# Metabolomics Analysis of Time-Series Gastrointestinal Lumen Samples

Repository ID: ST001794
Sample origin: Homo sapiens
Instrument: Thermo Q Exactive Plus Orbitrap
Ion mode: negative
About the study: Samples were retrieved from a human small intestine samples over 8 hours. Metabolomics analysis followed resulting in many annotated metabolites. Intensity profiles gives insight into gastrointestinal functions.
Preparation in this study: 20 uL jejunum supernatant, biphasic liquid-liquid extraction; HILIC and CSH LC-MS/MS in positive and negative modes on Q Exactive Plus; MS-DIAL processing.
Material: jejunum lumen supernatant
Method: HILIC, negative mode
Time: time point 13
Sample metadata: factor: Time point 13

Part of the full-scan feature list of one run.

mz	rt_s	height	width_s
303.130	567	1.8e5	6
245.088	567	1.7e5	3
639.217	567	1.3e5	3
304.114	567	1.3e5	4
137.291	567	1.1e5	2
61.020	567	1.0e5	2
261.072	567	1.4e5	3
239.076	567	2.1e5	24
303.119	567	1.9e5	3
387.113	568	5.2e5	3
601.137	568	4.3e5	4
317.109	568	1.2e5	8
319.125	568	1.2e5	3
225.098	568	2.6e5	3
78.957	569	7.6e5	6
274.104	569	6.0e5	2
219.061	569	3.1e5	3
451.063	570	1.7e5	5
140.981	570	1.5e5	3
233.077	570	4.4e5	3
259.104	570	3.6e5	2
391.104	570	1.4e5	5
289.114	571	1.9e5	3
246.072	571	1.1e5	3
89.023	571	3.5e5	2
132.029	572	3.3e5	6
215.066	572	1.4e5	2
259.043	572	9.7e4	5
302.110	573	1.4e5	3
335.074	573	1.2e5	2
101.023	573	1.9e5	16
290.098	573	1.7e5	6
404.177	574	1.1e5	3
539.137	574	2.4e5	3
61.019	574	1.9e5	3
261.072	574	1.2e5	3
658.230	575	1.9e5	3
156.076	576	2.0e5	3
179.141	576	1.7e5	3
138.125	576	1.1e5	3
165.039	576	7.6e5	9
346.124	576	3.6e5	3
174.100	576	2.9e5	3
171.040	576	2.4e5	3
260.088	576	2.2e5	2
255.109	576	2.2e5	3
347.215	576	2.1e5	3
145.060	576	1.4e5	4
289.114	576	1.1e5	4
521.326	576	1.0e5	2
532.187	576	1.0e5	3
533.171	577	2.3e5	2
270.156	577	1.9e5	6
242.150	577	1.3e5	7
241.091	577	1.1e5	3
387.113	577	2.0e5	3
359.131	577	1.5e5	2
355.087	577	1.3e5	2
191.008	577	2.1e5	7
191.101	577	1.3e5	3
677.272	578	2.7e5	3
683.223	578	1.5e5	3
241.011	578	9.7e4	2
61.019	578	3.7e5	2
539.137	578	2.3e5	3
133.013	578	1.7e5	3
100.932	578	1.4e5	17
137.291	578	1.1e5	2
61.020	578	1.1e5	2
639.195	578	9.6e4	3
346.136	579	1.9e5	3
445.091	579	1.2e5	3
245.088	580	3.3e5	3
211.082	580	3.0e5	3
248.088	580	2.2e5	3
649.265	580	1.2e5	2
153.147	580	2.8e5	3
409.121	580	1.2e5	3
191.068	580	9.6e4	30
96.968	580	5.3e5	5
193.059	580	4.2e5	59
319.125	580	2.0e5	3
133.049	580	1.3e5	9
334.125	581	1.6e5	2
387.162	581	1.5e5	2
225.098	581	4.9e5	3
191.009	581	1.5e5	3
275.099	582	4.8e5	2
112.984	582	3.3e5	8
320.109	582	2.1e5	2
260.088	582	1.2e5	5
416.152	583	1.1e5	2
317.109	583	1.1e5	4
89.023	583	3.8e5	7
283.104	583	1.1e5	2
405.100	583	9.8e4	5
258.037	583	2.3e5	2
133.094	583	1.3e5	3
259.042	583	1.1e5	7
499.129	584	2.0e5	2
